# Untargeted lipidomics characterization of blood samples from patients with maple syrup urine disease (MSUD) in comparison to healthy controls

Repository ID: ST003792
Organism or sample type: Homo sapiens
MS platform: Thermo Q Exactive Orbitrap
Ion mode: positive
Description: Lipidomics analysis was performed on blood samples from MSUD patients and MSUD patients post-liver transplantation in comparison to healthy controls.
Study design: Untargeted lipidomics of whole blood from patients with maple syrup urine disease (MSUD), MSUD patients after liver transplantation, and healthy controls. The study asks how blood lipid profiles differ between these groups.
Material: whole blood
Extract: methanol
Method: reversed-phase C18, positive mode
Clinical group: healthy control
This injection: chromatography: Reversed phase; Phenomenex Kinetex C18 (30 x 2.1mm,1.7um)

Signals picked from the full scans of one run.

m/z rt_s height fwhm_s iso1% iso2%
537.1659 214 4.6e4 32 - -
611.1848 214 4.4e4 18 - -
197.2012 215 2.3e5 104 - -
984.8909 215 2.1e5 5 - -
138.1278 215 1.7e5 95 - -
448.9784 215 1.4e5 23 - -
136.1121 215 1.1e5 106 - -
515.0077 215 6.8e4 15 - -
168.1748 215 6.7e4 85 - -
170.1176 215 6.2e4 68 - -
149.0598 215 4.1e4 86 - -
972.8931 216 3.5e5 6 - -
1342.2156 216 3.5e5 4 43 -
243.2105 216 3.4e5 5 - -
252.2279 216 3.0e5 5 - -
257.2260 216 2.9e5 5 - -
259.2417 216 2.8e5 4 - -
215.1793 216 2.7e5 4 - -
266.2434 216 2.6e5 5 - -
543.4553 216 2.4e5 11 31 -
203.1792 216 2.4e5 4 - -
914.8135 216 2.3e5 9 - -
152.1435 216 2.3e5 83 - -
986.9086 216 2.2e5 8 - -
287.2728 216 2.1e5 5 - -
201.1635 216 2.0e5 4 - -
473.3768 216 1.7e5 9 - -
135.1167 216 1.7e5 6 - -
149.1324 216 1.7e5 4 - -
159.1167 216 1.6e5 5 - -
229.1949 216 1.6e5 5 - -
131.1625 216 1.6e5 103 - -
189.1635 216 1.5e5 4 - -
455.3871 216 1.4e5 7 - -
478.3320 216 1.3e5 32 - -
238.2123 216 1.2e5 8 - -
534.4513 216 1.0e5 17 - -
173.1324 216 9.8e4 5 - -
172.1332 216 9.6e4 114 - -
137.0961 216 9.1e4 46 - -
594.4936 216 9.1e4 58 - -
615.4866 216 8.2e4 111 - -
469.4030 216 7.0e4 6 - -
548.4676 216 6.9e4 13 - -
878.6418 216 6.5e4 10 - -
858.6498 216 4.7e4 13 - -
689.5587 216 4.5e4 6 - -
255.1591 216 4.4e4 82 - -
493.4080 218 2.6e5 35 - -
954.8424 218 2.3e5 5 59 -
141.1386 218 2.2e5 108 - -
1291.1970 218 1.8e5 5 - -
184.1697 218 1.7e5 99 - -
166.1591 218 1.5e5 91 - -
472.4358 218 1.5e5 13 - -
158.1540 218 9.3e4 111 - -
508.4574 218 8.1e4 13 - -
382.9492 218 6.7e4 20 - -
154.1591 218 6.2e4 91 - -
181.1223 218 5.5e4 32 - -
196.1333 218 5.1e4 87 - -
351.0013 218 5.0e4 10 - -
149.0234 219 2.6e5 101 - -
974.9063 219 2.3e5 5 - -
605.5493 219 2.2e5 8 - -
988.9220 219 1.5e5 8 - -
198.1489 219 7.9e4 104 - -
139.0754 219 4.3e4 69 - -
251.0468 220 4.2e4 67 - -
205.0861 220 3.8e4 71 - -
169.0860 221 1.0e5 117 - -
445.3677 221 6.4e4 5 - -
253.1435 221 3.1e4 69 - -
165.0912 221 2.9e4 37 - -
171.1381 223 3.4e4 68 - -
210.0842 223 3.3e4 64 - -
385.3468 223 3.1e4 45 - -
215.1644 223 3.1e4 71 - -
289.2737 223 2.6e4 63 - -
343.1541 223 2.4e4 63 - -
285.2982 224 1.1e5 61 - -
922.8783 224 1.1e5 5 - -
413.3626 224 2.8e4 51 - -
395.3562 224 2.6e4 16 - -
151.1119 224 2.3e4 16 - -
198.1126 224 2.2e4 41 - -
279.2318 224 2.1e4 17 - -
950.9067 225 1.0e5 8 - -
201.1123 225 2.0e4 59 - -
208.1333 225 2.0e4 16 - -
716.5242 225 1.9e4 16 - -
394.2225 227 3.3e4 63 - -
204.1232 227 2.2e4 63 - -
217.1065 227 1.9e4 43 - -
186.1125 228 1.1e5 99 - -
171.1017 228 8.7e4 108 - -
260.1489 228 3.4e4 63 - -
155.1067 228 3.4e4 69 - -
136.9403 228 3.3e4 68 - -
157.0861 228 3.3e4 68 - -
628.9586 228 2.8e4 17 - -
369.1250 228 2.8e4 63 - -
902.6768 228 2.8e4 60 - -
199.0966 228 2.7e4 64 - -
141.0910 228 2.6e4 69 - -
263.0817 228 2.6e4 33 - -
228.1233 228 2.5e4 75 - -
318.1911 228 2.5e4 63 - -
316.9203 228 2.4e4 12 - -
387.1806 228 2.2e4 9 - -
243.1593 228 2.2e4 50 - -
306.1547 228 2.1e4 22 - -
391.2577 228 2.1e4 25 - -
290.2691 228 2.0e4 18 - -
483.4396 228 2.0e4 33 - -
512.4162 228 2.0e4 7 - -
348.2018 228 1.9e4 17 - -
267.1595 228 1.9e4 29 - -
427.3782 229 4.2e4 64 - -
154.1228 229 3.1e4 69 - -
299.2581 229 3.0e4 60 - -
700.5731 229 3.0e4 64 - -
441.3939 229 3.0e4 62 - -
171.1571 229 2.8e4 68 - -
455.4093 229 2.8e4 63 - -
258.1335 229 2.6e4 63 - -
269.1751 229 2.4e4 60 - -
756.6345 229 2.3e4 20 - -
218.1388 229 2.1e4 34 - -
425.3623 229 2.0e4 8 - -
232.1734 229 2.0e4 8 - -
235.1694 229 1.9e4 35 - -
139.1121 229 1.8e4 12 - -
290.1598 231 5.2e4 69 - -
399.3470 231 3.6e4 64 - -
257.2112 231 2.5e4 58 - -
580.4170 231 2.4e4 24 - -
242.1752 231 1.6e4 10 - -
492.3666 232 3.1e4 64 - -
223.0967 232 2.0e4 8 - -
470.3504 233 4.6e4 7 - -
558.4025 233 3.8e4 46 - -
536.3901 233 3.5e4 48 - -
237.1487 235 2.5e4 64 - -
345.2286 236 3.7e4 63 - -
531.4464 237 2.2e4 31 - -
685.2032 237 1.9e4 8 - -
540.4466 239 2.1e4 50 - -
473.3605 240 2.1e4 27 - -
742.6194 240 1.9e4 22 - -
602.4284 241 2.6e4 24 - -
312.3260 241 1.8e4 14 - -
283.1540 241 1.6e4 13 - -
242.1388 242 2.5e4 67 - -
203.0916 242 2.3e4 64 - -
552.4840 242 2.0e4 26 - -
444.3257 242 2.0e4 20 - -
512.4158 242 1.8e4 8 - -
277.1283 244 2.4e4 16 - -
271.1541 244 2.1e4 25 - -
142.1421 244 1.8e4 8 - -
185.1537 244 1.7e4 9 - -
210.1490 248 2.1e4 56 - -
196.1576 248 2.1e4 16 - -
199.1884 248 2.0e4 5 - -
139.1121 248 2.0e4 27 - -
326.3055 248 1.7e4 10 - -
168.1020 249 2.1e5 92 11 -
486.3724 249 5.7e4 58 - -
450.3580 249 5.6e4 67 38 -
441.3722 249 2.5e4 48 - -
199.1694 249 2.4e4 62 - -
476.3585 249 2.4e4 60 - -
171.0653 249 2.2e4 46 - -
469.4248 249 2.1e4 38 - -
632.4366 249 1.9e4 26 - -
255.1956 249 1.9e4 16 - -
237.1849 249 1.9e4 18 - -
282.2792 249 1.9e4 20 - -
140.1070 249 1.8e4 9 - -
151.1119 249 1.8e4 10 - -
376.2121 249 1.7e4 20 - -
449.3378 250 1.0e5 68 - -
226.1439 250 3.1e4 69 - -
241.1436 250 2.5e4 68 - -
311.2945 250 1.9e4 46 - -
330.2098 252 9.6e4 64 - -
358.2411 252 9.3e4 66 - -
316.1941 252 2.6e4 60 - -
395.3563 252 2.3e4 39 - -
206.1025 252 2.2e4 41 - -
272.2584 252 2.0e4 17 - -
688.4982 252 1.8e4 20 - -
137.1074 252 1.6e4 10 - -
234.1337 253 2.4e4 68 - -
334.1860 253 2.2e4 33 - -
478.3710 253 2.2e4 33 - -
231.1229 253 2.0e4 52 - -
387.1804 253 1.9e4 47 - -
293.1746 253 1.9e4 35 - -
220.1181 253 1.8e4 12 - -
155.0704 253 1.7e4 13 - -
441.2980 253 1.7e4 9 - -
184.1333 253 1.6e4 12 - -
450.3410 254 3.2e4 63 - -
432.2383 254 3.0e4 68 - -
270.1701 256 2.9e4 69 - -
517.4203 256 2.2e4 21 - -
290.2690 256 2.0e4 30 - -
185.0808 256 1.8e4 20 - -
209.1174 257 3.0e4 63 - -
776.2712 257 2.2e4 34 - -
783.5729 258 2.3e4 29 - -
306.1546 258 2.2e4 13 - -
420.3318 258 2.2e4 14 - -
425.3622 258 2.1e4 12 - -
267.2066 258 1.8e4 10 - -
195.1857 259 2.2e4 68 - -
465.3775 261 3.0e4 65 - -
399.2506 261 2.1e4 8 - -
849.2912 261 1.8e4 7 - -
344.2256 262 1.2e5 67 - -
468.3898 262 2.5e4 35 - -
872.7703 262 2.0e4 8 - -
348.2017 262 2.0e4 30 - -
672.5433 262 2.0e4 45 - -
208.1333 262 1.9e4 26 - -
225.1599 263 2.6e4 73 - -
329.2471 263 2.1e4 27 - -
133.1418 263 2.0e4 33 - -
580.4170 263 2.0e4 9 - -
277.1279 263 1.9e4 22 - -
352.3211 263 1.8e4 13 - -
214.1438 265 1.2e5 86 - -
247.0507 265 7.7e4 85 - -
271.0506 265 4.0e4 69 - -
230.1389 265 3.4e4 69 - -
686.5567 265 3.2e4 64 - -
368.2919 265 3.0e4 63 - -
245.1383 265 2.4e4 63 - -
304.1755 265 2.4e4 64 - -
727.5759 265 2.3e4 62 - -
235.2380 265 2.3e4 10 - -
922.6670 265 2.3e4 59 - -
153.1468 265 2.2e4 54 - -
267.2562 265 2.1e4 14 - -
142.1421 265 2.0e4 24 - -
297.2426 265 1.7e4 16 - -
452.3949 265 1.7e4 13 - -
458.3408 266 6.3e4 56 - -
429.2894 266 5.4e4 52 - -
443.3051 266 4.9e4 51 - -
127.1232 266 2.9e4 72 - -
465.3194 266 2.7e4 64 - -
229.1072 266 2.4e4 47 - -
480.9265 266 2.1e4 21 - -
139.0391 266 2.1e4 38 - -
551.4713 266 2.1e4 12 - -
316.9204 266 2.1e4 9 - -
279.2319 266 1.9e4 25 - -
228.0197 266 1.8e4 8 - -
161.1537 266 1.7e4 25 - -
429.2402 267 7.9e4 101 36 -
156.1578 267 3.8e4 68 - -
683.5497 269 2.7e4 63 - -
326.3782 269 2.3e4 18 - -
512.4160 269 2.2e4 29 - -
203.0876 269 1.7e4 16 - -
196.0639 270 4.4e4 67 - -
359.2442 270 2.7e4 63 - -
815.6306 270 1.9e4 25 - -
825.7733 270 1.9e4 22 - -
265.1429 271 2.3e4 71 - -
163.1693 271 2.3e4 33 - -
193.0065 271 2.2e4 65 - -
198.1126 271 1.9e4 14 - -
751.5623 273 4.3e4 68 - -
457.3204 273 3.6e4 51 - -
562.9295 273 3.0e4 38 - -
628.9588 273 2.8e4 13 - -
646.4535 273 2.4e4 43 - -
457.2712 273 2.4e4 13 - -
399.2506 273 2.1e4 13 - -
548.4680 273 2.0e4 14 - -
409.2714 273 1.9e4 25 - -
681.4838 273 1.7e4 8 - -
477.3694 274 3.3e4 65 - -
517.4309 274 2.7e4 59 - -
441.2977 274 2.2e4 7 - -
849.2912 274 2.0e4 13 - -
311.1039 275 1.9e4 14 - -
199.1885 275 1.7e4 16 - -
364.2564 275 1.7e4 10 - -
283.1541 275 1.7e4 12 - -
184.1334 276 1.8e4 8 - -
295.2268 276 1.7e4 18 - -
208.1333 276 1.7e4 7 - -
144.1748 278 2.2e4 59 - -
229.1073 279 2.2e4 17 - -
684.3965 279 2.2e4 58 - -
218.1388 279 1.9e4 18 - -
334.1861 279 1.9e4 13 - -
306.1546 279 1.7e4 5 - -
235.1694 279 1.6e4 8 - -
267.1595 280 1.9e4 13 - -
171.0653 280 1.7e4 12 - -
791.5921 283 3.0e4 64 - -
835.6180 283 2.2e4 16 - -
516.2087 284 9.0e4 62 32 -
290.0815 284 6.2e4 82 - -
371.3259 284 4.6e4 22 - -
344.2990 284 2.9e4 60 - -
382.1709 284 2.8e4 14 - -
376.2118 284 2.5e4 9 - -
206.1025 284 2.5e4 13 - -
399.3582 284 2.3e4 34 - -
228.0197 284 2.2e4 13 - -
459.3080 284 2.0e4 12 - -
140.1062 284 1.6e4 27 - -
323.0975 286 3.2e5 8 15 -
157.1701 286 2.9e5 63 11 -
256.1843 286 1.5e5 8 - -
340.1240 286 1.1e5 9 - -
360.1503 286 1.0e5 7 - -
332.3313 286 7.6e4 8 - -
430.3893 286 6.4e4 10 - -
304.3001 286 5.5e4 8 - -
402.3580 286 4.6e4 7 - -
212.1969 286 4.1e4 7 - -
326.3783 286 3.6e4 8 - -
591.3874 286 3.5e4 52 - -
146.1541 286 3.4e4 63 - -
503.3345 286 3.0e4 51 - -
547.3606 286 2.9e4 47 - -
550.6286 286 2.9e4 55 - -
635.4133 286 2.9e4 37 - -
354.2766 286 2.8e4 62 - -
228.2098 286 2.3e4 14 - -
261.1811 287 3.1e5 7 - -
200.0596 287 2.6e5 5 - -
139.9880 287 2.5e5 5 - -
235.2383 287 2.1e5 5 - -
260.1173 287 1.8e5 5 - -
200.9969 287 1.8e5 5 - -
181.0146 287 1.8e5 5 - -
219.0907 287 1.7e5 5 - -
361.0534 287 1.5e5 8 - -
284.3314 287 1.3e5 7 - -
279.1482 287 1.2e5 7 - -
365.1059 287 1.2e5 7 - -
249.2539 287 1.1e5 5 - -
218.0325 287 1.1e5 5 - -
141.9835 287 1.0e5 5 - -
202.0925 287 1.0e5 43 - -
199.9993 287 9.8e4 5 - -
331.2093 287 9.6e4 13 - -
263.1343 287 9.6e4 7 - -
225.1085 287 9.1e4 7 - -
262.1500 287 9.0e4 43 - -
150.1279 287 8.3e4 9 - -
186.0797 287 7.7e4 7 - -
413.2663 287 7.4e4 72 30 -
181.0287 287 7.0e4 7 - -
164.1284 287 6.7e4 12 - -
261.1550 287 6.7e4 7 - -
159.0191 287 6.4e4 5 - -
183.0101 287 6.1e4 5 - -
366.3371 287 5.9e4 5 - -
165.0512 287 5.9e4 5 - -
443.3345 287 5.7e4 7 - -
241.0863 287 5.6e4 5 - -
197.0222 287 5.3e4 5 - -
185.0824 287 4.9e4 4 - -
230.2480 287 4.6e4 55 - -
487.3614 287 4.5e4 9 - -
143.0555 287 4.1e4 5 - -
140.9859 287 3.8e4 5 - -
370.3685 287 3.7e4 7 - -
515.0081 287 3.2e4 14 - -
612.9848 287 3.0e4 31 - -
312.3627 287 2.9e4 5 - -
399.3086 287 2.8e4 5 - -
679.4395 287 2.6e4 7 - -
441.2976 287 2.4e4 7 - -
368.4255 288 1.1e5 9 30 -
339.1403 288 1.0e5 5 - -
342.3370 288 6.5e4 8 - -
129.1026 288 4.5e4 5 - -
340.3941 288 2.6e4 5 - -
146.1654 290 2.7e5 5 - -
233.1498 290 1.6e5 4 - -
261.1311 290 1.3e5 10 - -
350.0156 290 8.8e4 7 - -
349.0181 290 7.0e4 9 - -
257.9330 290 4.9e4 4 - -
308.0913 290 3.9e4 7 - -
351.0135 290 2.6e4 9 - -
247.1665 290 2.5e4 10 - -
149.0189 290 2.4e4 7 - -
347.1833 290 1.8e4 7 - -
239.1755 290 1.3e4 8 - -
133.1337 291 5.5e4 4 - -
473.2652 291 2.9e4 8 - -
1368.1593 292 3.6e4 5 - -
1367.9609 292 2.8e4 5 - -
719.5425 292 1.3e4 9 - -
183.1494 292 1.1e4 5 - -
1368.3601 293 3.1e4 5 - -
